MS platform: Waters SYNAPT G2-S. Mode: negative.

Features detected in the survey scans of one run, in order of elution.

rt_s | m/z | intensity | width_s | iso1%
425 | 540.338 | 9.2e2 | 11 | -
425 | 526.321 | 8.5e2 | 5 | -
426 | 545.314 | 4.5e3 | 5 | 35
426 | 570.309 | 2.3e3 | 6 | -
426 | 536.321 | 2.2e3 | 5 | -
426 | 645.191 | 2.1e3 | 9 | -
426 | 654.379 | 1.1e3 | 5 | -
426 | 1057.523 | 9.0e2 | 5 | -
426 | 713.179 | 8.5e2 | 9 | -
427 | 1019.440 | 6.1e3 | 6 | 59
427 | 577.204 | 5.4e3 | 7 | 26
427 | 543.261 | 4.3e3 | 5 | 28
427 | 548.244 | 3.3e3 | 5 | -
427 | 1041.420 | 2.9e3 | 6 | -
427 | 488.273 | 2.8e3 | 7 | -
427 | 1006.497 | 2.7e3 | 7 | 56
427 | 335.058 | 2.5e3 | 5 | -
427 | 581.294 | 1.9e3 | 5 | -
427 | 1024.507 | 1.8e3 | 5 | 86
427 | 415.196 | 1.8e3 | 3 | -
427 | 530.259 | 1.8e3 | 6 | -
427 | 571.187 | 1.3e3 | 6 | -
427 | 503.266 | 1.1e3 | 12 | -
428 | 787.432 | 4.1e3 | 6 | -
428 | 1057.569 | 2.2e3 | 5 | 63
428 | 496.313 | 1.3e3 | 20 | -
428 | 1159.571 | 1.2e3 | 7 | -
428 | 525.191 | 1.1e3 | 7 | -
428 | 373.169 | 8.5e2 | 9 | -
430 | 677.351 | 7.2e3 | 6 | 40
430 | 469.225 | 5.4e3 | 6 | 24
430 | 557.332 | 5.2e3 | 5 | 22
430 | 499.272 | 2.2e3 | 7 | -
430 | 584.315 | 1.8e3 | 7 | -
430 | 513.287 | 1.2e3 | 12 | -
430 | 739.434 | 1.2e3 | 5 | -
431 | 583.254 | 5.3e3 | 6 | 35
431 | 637.318 | 4.4e3 | 5 | 42
431 | 501.320 | 3.9e3 | 11 | -
431 | 475.266 | 3.6e3 | 3 | -
431 | 633.362 | 2.9e3 | 3 | -
431 | 503.335 | 2.4e3 | 5 | 30
431 | 413.276 | 2.2e3 | 7 | -
431 | 705.305 | 9.6e2 | 7 | -
432 | 533.292 | 5.6e3 | 4 | 27
432 | 870.479 | 4.3e3 | 9 | 44
432 | 492.294 | 2.0e3 | 6 | -
432 | 751.432 | 1.3e3 | 4 | -
432 | 576.338 | 1.2e3 | 5 | -
432 | 996.503 | 1.2e3 | 5 | -
433 | 369.227 | 6.7e3 | 6 | 23
433 | 661.320 | 4.4e3 | 4 | 36
433 | 569.367 | 2.6e3 | 5 | -
433 | 538.318 | 2.1e3 | 4 | -
433 | 568.325 | 1.8e3 | 9 | -
433 | 437.214 | 1.7e3 | 7 | -
433 | 686.406 | 1.6e3 | 5 | -
433 | 481.315 | 1.4e3 | 5 | -
433 | 697.282 | 1.3e3 | 9 | -
433 | 512.343 | 1.0e3 | 5 | -
433 | 565.309 | 8.5e2 | 6 | -
434 | 587.318 | 3.4e3 | 4 | 33
434 | 1078.526 | 2.1e3 | 4 | -
434 | 544.310 | 1.8e3 | 4 | -
434 | 549.289 | 1.8e3 | 7 | -
434 | 550.284 | 1.2e3 | 7 | -
434 | 791.426 | 9.6e2 | 7 | 53
434 | 746.408 | 8.7e2 | 5 | -
435 | 656.395 | 3.6e3 | 4 | 34
435 | 675.292 | 3.4e3 | 3 | -
435 | 413.217 | 3.2e3 | 3 | -
435 | 502.288 | 2.4e3 | 10 | -
435 | 567.259 | 2.3e3 | 5 | 36
435 | 633.324 | 2.2e3 | 8 | -
435 | 569.272 | 1.6e3 | 14 | -
435 | 526.282 | 1.5e3 | 3 | -
435 | 571.289 | 1.1e3 | 11 | -
435 | 511.213 | 1.1e3 | 6 | -
435 | 700.383 | 9.7e2 | 4 | -
436 | 530.284 | 7.4e3 | 8 | -
436 | 663.336 | 5.9e3 | 9 | 37
436 | 566.313 | 5.0e3 | 5 | -
436 | 581.295 | 4.8e3 | 4 | 43
436 | 567.315 | 4.5e3 | 13 | -
436 | 578.342 | 3.6e3 | 3 | -
436 | 639.312 | 3.5e3 | 4 | -
436 | 597.269 | 1.8e3 | 9 | -
436 | 502.322 | 1.3e3 | 11 | -
436 | 682.412 | 1.2e3 | 8 | -
436 | 788.428 | 1.1e3 | 10 | 61
436 | 631.310 | 1.0e3 | 7 | 51
436 | 524.248 | 9.9e2 | 4 | -
436 | 584.322 | 9.2e2 | 11 | -
436 | 685.368 | 8.7e2 | 4 | -
437 | 938.563 | 3.5e3 | 8 | 43
437 | 541.281 | 1.9e3 | 7 | -
437 | 469.294 | 1.9e3 | 6 | -
437 | 457.225 | 1.8e3 | 4 | -
437 | 729.343 | 1.6e3 | 4 | 47
437 | 832.454 | 1.3e3 | 4 | -
437 | 485.324 | 1.3e3 | 6 | -
437 | 513.139 | 1.2e3 | 4 | -
437 | 542.284 | 1.2e3 | 9 | -
437 | 540.334 | 1.0e3 | 11 | -
438 | 508.272 | 2.4e3 | 5 | -
438 | 635.339 | 1.1e3 | 8 | -
438 | 539.266 | 8.7e2 | 11 | -
439 | 1019.562 | 6.4e3 | 5 | 66
439 | 193.035 | 3.9e3 | 4 | -
439 | 634.262 | 3.1e3 | 6 | 43
439 | 1170.631 | 3.0e3 | 7 | 86
439 | 556.245 | 1.3e3 | 5 | -
439 | 702.248 | 1.3e3 | 6 | -
439 | 1008.511 | 1.1e3 | 7 | -
439 | 547.315 | 1.1e3 | 7 | -
441 | 515.288 | 3.8e3 | 15 | -
441 | 351.216 | 2.2e3 | 4 | -
441 | 810.470 | 1.2e3 | 5 | -
441 | 862.466 | 1.1e3 | 7 | -
441 | 877.361 | 9.0e2 | 6 | -
442 | 539.320 | 7.4e3 | 5 | -
442 | 563.379 | 5.8e3 | 6 | 47
442 | 375.183 | 5.7e3 | 6 | 22
442 | 470.296 | 3.7e3 | 6 | -
442 | 367.210 | 3.4e3 | 5 | -
442 | 535.336 | 3.0e3 | 4 | 39
442 | 549.286 | 1.8e3 | 6 | 30
442 | 785.329 | 1.7e3 | 6 | 41
442 | 627.371 | 1.4e3 | 6 | -
442 | 711.473 | 1.3e3 | 8 | 42
442 | 631.366 | 1.3e3 | 7 | -
442 | 291.163 | 1.2e3 | 8 | -
442 | 536.303 | 1.1e3 | 11 | -
442 | 707.364 | 1.0e3 | 9 | -
442 | 591.314 | 9.6e2 | 6 | -
442 | 327.216 | 9.2e2 | 10 | -
443 | 823.489 | 2.5e3 | 5 | -
443 | 397.166 | 2.3e3 | 7 | -
443 | 552.297 | 1.6e3 | 9 | -
443 | 1030.542 | 1.4e3 | 4 | -
443 | 565.300 | 1.0e3 | 5 | -
443 | 443.286 | 9.2e2 | 6 | -
443 | 653.287 | 8.6e2 | 7 | -
444 | 471.309 | 5.7e3 | 3 | -
444 | 509.274 | 5.6e3 | 5 | -
444 | 715.327 | 5.0e3 | 4 | 44
444 | 611.284 | 3.3e3 | 4 | 45
444 | 464.299 | 2.9e3 | 8 | -
444 | 501.249 | 2.0e3 | 4 | -
444 | 586.302 | 1.9e3 | 8 | -
444 | 379.175 | 1.0e3 | 36 | -
444 | 616.220 | 9.8e2 | 7 | -
444 | 533.256 | 9.3e2 | 9 | -
445 | 571.323 | 5.5e3 | 3 | 36
445 | 297.114 | 3.3e3 | 5 | -
445 | 476.245 | 2.9e3 | 5 | 39
445 | 633.360 | 2.4e3 | 4 | -
445 | 353.231 | 2.3e3 | 5 | -
445 | 664.375 | 2.3e3 | 9 | -
445 | 487.341 | 2.1e3 | 4 | -
445 | 731.355 | 1.5e3 | 12 | -
445 | 774.435 | 1.5e3 | 5 | -
445 | 646.353 | 1.0e3 | 5 | -
445 | 417.211 | 1.0e3 | 6 | -
445 | 656.396 | 9.7e2 | 5 | -
445 | 557.275 | 9.0e2 | 18 | -
446 | 661.319 | 6.4e3 | 5 | 33
446 | 421.258 | 4.5e3 | 4 | 20
446 | 466.225 | 4.3e3 | 4 | 40
446 | 369.227 | 3.2e3 | 9 | 27
446 | 543.252 | 3.0e3 | 3 | -
446 | 961.562 | 2.4e3 | 5 | 59
446 | 551.320 | 1.9e3 | 5 | -
446 | 529.245 | 1.4e3 | 4 | -
446 | 511.266 | 1.2e3 | 9 | -
446 | 730.411 | 1.2e3 | 3 | -
446 | 611.240 | 1.2e3 | 5 | -
446 | 729.306 | 9.8e2 | 5 | -
446 | 477.282 | 8.5e2 | 12 | -
447 | 565.347 | 6.8e3 | 5 | -
447 | 462.284 | 6.7e3 | 4 | 42
447 | 850.405 | 4.3e3 | 4 | 55
447 | 663.332 | 2.9e3 | 5 | -
447 | 535.372 | 2.9e3 | 4 | -
447 | 998.565 | 2.1e3 | 10 | 65
447 | 977.557 | 2.1e3 | 3 | -
447 | 559.248 | 2.1e3 | 5 | -
447 | 476.299 | 1.9e3 | 7 | 43
447 | 467.224 | 1.9e3 | 4 | -
447 | 649.392 | 1.8e3 | 6 | -
447 | 853.536 | 1.7e3 | 3 | -
447 | 1052.571 | 1.3e3 | 8 | 65
447 | 372.183 | 1.2e3 | 7 | -
447 | 622.300 | 1.1e3 | 5 | -
447 | 869.530 | 1.0e3 | 9 | -
448 | 399.234 | 6.7e3 | 4 | -
448 | 675.335 | 5.9e3 | 4 | 45
448 | 1085.581 | 2.6e3 | 5 | 68
448 | 743.322 | 1.2e3 | 3 | -
448 | 523.326 | 1.2e3 | 11 | -
448 | 735.258 | 1.1e3 | 9 | -
448 | 589.255 | 1.1e3 | 10 | -
448 | 403.269 | 1.0e3 | 6 | -
448 | 582.288 | 9.8e2 | 6 | -
449 | 542.314 | 4.8e3 | 5 | -
449 | 647.377 | 3.5e3 | 6 | -
449 | 569.308 | 3.2e3 | 6 | -
449 | 667.271 | 2.7e3 | 10 | 33
449 | 513.286 | 2.4e3 | 17 | -
449 | 313.118 | 2.3e3 | 5 | -
449 | 638.326 | 1.8e3 | 7 | -
449 | 749.363 | 1.7e3 | 5 | -
449 | 639.333 | 1.4e3 | 7 | -
449 | 437.214 | 9.2e2 | 10 | -
450 | 727.327 | 5.2e3 | 4 | -
450 | 483.310 | 4.9e3 | 4 | 34
450 | 495.221 | 3.9e3 | 5 | -
450 | 455.278 | 2.8e3 | 4 | -
450 | 685.360 | 2.1e3 | 6 | -
450 | 969.547 | 2.1e3 | 10 | 48
450 | 547.272 | 1.5e3 | 12 | -
450 | 567.256 | 1.5e3 | 9 | 26
450 | 897.519 | 1.3e3 | 11 | -
450 | 447.259 | 1.2e3 | 6 | -
450 | 453.303 | 9.8e2 | 8 | -
450 | 522.289 | 9.0e2 | 13 | -
450 | 715.368 | 8.9e2 | 7 | -
452 | 583.310 | 4.5e3 | 4 | 28
452 | 469.225 | 4.2e3 | 6 | 29
452 | 633.325 | 2.9e3 | 5 | 36
452 | 689.309 | 2.9e3 | 5 | -
452 | 536.320 | 2.6e3 | 4 | -
452 | 1000.543 | 2.1e3 | 5 | -
452 | 575.320 | 1.6e3 | 10 | -
452 | 612.835 | 1.5e3 | 9 | -
452 | 611.289 | 1.2e3 | 5 | -
452 | 489.283 | 1.0e3 | 17 | -
453 | 503.300 | 6.0e3 | 6 | 36
453 | 471.236 | 4.3e3 | 5 | -
453 | 518.318 | 2.7e3 | 6 | 39
453 | 534.291 | 1.5e3 | 5 | -
453 | 483.274 | 9.8e2 | 14 | -
453 | 365.195 | 9.4e2 | 36 | -
453 | 635.377 | 8.8e2 | 6 | -
453 | 491.300 | 8.5e2 | 11 | -
454 | 715.328 | 6.6e3 | 6 | 35
454 | 499.303 | 4.6e3 | 6 | 30
454 | 598.339 | 3.5e3 | 3 | -
454 | 624.316 | 2.8e3 | 7 | 37
454 | 525.251 | 2.3e3 | 6 | 30
454 | 677.351 | 2.3e3 | 4 | -
454 | 387.147 | 1.8e3 | 4 | -
454 | 633.362 | 1.7e3 | 7 | 43
454 | 174.956 | 1.1e3 | 27 | -
455 | 619.346 | 5.8e3 | 4 | -
455 | 288.619 | 4.9e3 | 21 | 27
455 | 561.364 | 3.7e3 | 5 | 33
455 | 541.370 | 2.2e3 | 11 | 36
455 | 668.432 | 1.5e3 | 4 | -
455 | 363.216 | 1.5e3 | 4 | -
455 | 291.163 | 1.4e3 | 11 | -
455 | 583.287 | 1.2e3 | 14 | -
455 | 492.225 | 1.1e3 | 4 | -
455 | 629.352 | 1.0e3 | 6 | -
456 | 661.321 | 5.5e3 | 5 | 42
456 | 533.294 | 3.9e3 | 5 | -
456 | 397.219 | 2.9e3 | 4 | -
456 | 637.295 | 1.9e3 | 4 | -
456 | 301.201 | 1.7e3 | 4 | -
456 | 613.334 | 1.6e3 | 8 | -
456 | 643.310 | 1.3e3 | 4 | -
456 | 455.319 | 1.1e3 | 9 | -
456 | 729.305 | 9.9e2 | 4 | -
457 | 483.309 | 3.4e3 | 4 | -
457 | 425.304 | 2.1e3 | 5 | -
457 | 421.258 | 2.1e3 | 9 | 37
457 | 623.279 | 1.8e3 | 5 | -
457 | 505.314 | 1.5e3 | 6 | -
457 | 248.581 | 9.0e2 | 16 | -
458 | 561.314 | 3.8e3 | 3 | 38
458 | 636.316 | 3.0e3 | 4 | 45
458 | 476.300 | 2.8e3 | 3 | -
458 | 784.499 | 2.4e3 | 3 | -
458 | 571.322 | 1.9e3 | 6 | -
458 | 489.243 | 1.5e3 | 14 | -
458 | 571.289 | 1.1e3 | 15 | -
458 | 289.618 | 9.2e2 | 18 | -
459 | 743.405 | 5.8e3 | 5 | 44
459 | 647.377 | 4.4e3 | 4 | -
459 | 494.292 | 2.9e3 | 4 | -
459 | 497.257 | 2.4e3 | 4 | 39
459 | 614.205 | 2.1e3 | 15 | 33
459 | 530.270 | 2.0e3 | 3 | -
459 | 917.571 | 1.5e3 | 6 | -
459 | 938.599 | 1.5e3 | 7 | -
459 | 472.277 | 1.4e3 | 4 | -
459 | 919.581 | 1.1e3 | 9 | -
459 | 391.178 | 1.1e3 | 7 | -
459 | 687.329 | 9.2e2 | 6 | -
459 | 527.302 | 8.6e2 | 7 | -
460 | 465.237 | 6.4e3 | 9 | -
460 | 537.305 | 6.1e3 | 5 | -
460 | 655.400 | 5.2e3 | 3 | -
460 | 449.220 | 4.7e3 | 5 | 27
460 | 621.326 | 3.4e3 | 5 | 42
460 | 906.536 | 2.5e3 | 9 | -
460 | 399.184 | 2.4e3 | 6 | -
460 | 481.315 | 2.1e3 | 10 | 36
460 | 553.301 | 1.9e3 | 7 | -
460 | 423.183 | 1.9e3 | 5 | -
460 | 349.168 | 1.9e3 | 5 | -
460 | 549.283 | 1.6e3 | 5 | -
460 | 945.565 | 1.5e3 | 4 | -
460 | 235.137 | 1.4e3 | 10 | -
460 | 493.315 | 1.3e3 | 20 | -
460 | 307.194 | 1.3e3 | 4 | -
460 | 408.124 | 1.3e3 | 7 | -
460 | 509.238 | 1.1e3 | 7 | -
460 | 854.521 | 1.1e3 | 7 | -
460 | 557.314 | 1.0e3 | 5 | -
460 | 505.351 | 1.0e3 | 7 | -
460 | 377.196 | 8.8e2 | 25 | -
460 | 695.480 | 8.5e2 | 10 | -
461 | 620.788 | 5.5e3 | 4 | 66
461 | 617.330 | 4.9e3 | 5 | -
461 | 447.133 | 2.6e3 | 5 | -
461 | 504.340 | 1.9e3 | 6 | -
461 | 485.255 | 1.3e3 | 5 | -
461 | 705.297 | 1.1e3 | 8 | -
461 | 880.482 | 9.2e2 | 5 | -
463 | 715.327 | 6.0e3 | 5 | -
463 | 951.487 | 1.8e3 | 5 | -
463 | 537.236 | 1.3e3 | 11 | -
464 | 662.359 | 5.7e3 | 6 | 51
464 | 485.325 | 5.6e3 | 3 | 32
464 | 351.217 | 4.8e3 | 5 | -
464 | 1040.584 | 3.4e3 | 12 | 67
464 | 480.277 | 3.3e3 | 3 | -
464 | 511.271 | 3.3e3 | 8 | 50
464 | 503.266 | 2.3e3 | 19 | 34
464 | 973.563 | 2.0e3 | 8 | -
464 | 457.294 | 1.8e3 | 6 | -
464 | 1091.621 | 1.7e3 | 3 | -
464 | 325.157 | 1.5e3 | 6 | -
464 | 899.520 | 1.1e3 | 7 | -
464 | 895.501 | 1.0e3 | 9 | -
464 | 461.289 | 9.6e2 | 13 | -
465 | 469.294 | 6.7e3 | 4 | -
465 | 549.248 | 6.0e3 | 4 | 26
465 | 905.532 | 4.6e3 | 10 | -
465 | 842.473 | 3.9e3 | 4 | 48
465 | 835.529 | 3.2e3 | 7 | -
465 | 389.268 | 2.6e3 | 4 | -
465 | 387.253 | 2.5e3 | 5 | -
465 | 467.235 | 2.3e3 | 9 | -
465 | 371.258 | 2.2e3 | 5 | -
465 | 1164.835 | 1.9e3 | 8 | 74
465 | 369.228 | 1.8e3 | 9 | -
465 | 583.380 | 1.7e3 | 4 | -
465 | 305.178 | 1.4e3 | 8 | -
465 | 500.759 | 1.1e3 | 4 | -
465 | 620.283 | 9.6e2 | 7 | -
465 | 375.253 | 9.6e2 | 7 | -
465 | 1192.861 | 9.1e2 | 7 | -
465 | 401.200 | 8.6e2 | 9 | -
466 | 1113.612 | 6.2e3 | 4 | 69
466 | 465.320 | 4.9e3 | 4 | 28
466 | 515.286 | 3.7e3 | 18 | -
466 | 499.271 | 3.2e3 | 10 | -
466 | 603.272 | 2.2e3 | 5 | -
466 | 423.274 | 2.0e3 | 5 | -
466 | 633.361 | 2.0e3 | 6 | -
466 | 630.291 | 1.5e3 | 3 | -
466 | 973.519 | 1.3e3 | 11 | -
466 | 393.227 | 9.0e2 | 30 | -
466 | 605.271 | 8.9e2 | 8 | -
467 | 543.253 | 5.4e3 | 10 | 28
467 | 1043.567 | 1.9e3 | 3 | 27
467 | 539.266 | 1.9e3 | 10 | -
467 | 679.226 | 1.2e3 | 6 | -
468 | 661.320 | 6.0e3 | 6 | 44
468 | 594.239 | 5.1e3 | 10 | -
468 | 393.263 | 4.6e3 | 3 | -
468 | 489.319 | 4.1e3 | 7 | -
468 | 538.318 | 2.1e3 | 10 | -
468 | 633.325 | 2.1e3 | 11 | 34
468 | 830.587 | 1.3e3 | 4 | -
468 | 555.296 | 1.2e3 | 9 | -
469 | 874.924 | 4.6e3 | 4 | 106
469 | 443.170 | 3.8e3 | 7 | -
469 | 553.276 | 2.5e3 | 5 | -
469 | 523.325 | 2.5e3 | 4 | -
469 | 539.321 | 2.2e3 | 5 | -
469 | 885.916 | 1.6e3 | 4 | -
469 | 393.191 | 1.1e3 | 26 | -
470 | 473.323 | 3.0e3 | 4 | -
470 | 908.581 | 2.8e3 | 5 | -
470 | 627.291 | 1.9e3 | 4 | 52
470 | 796.432 | 1.7e3 | 11 | 47
470 | 727.329 | 1.4e3 | 8 | -
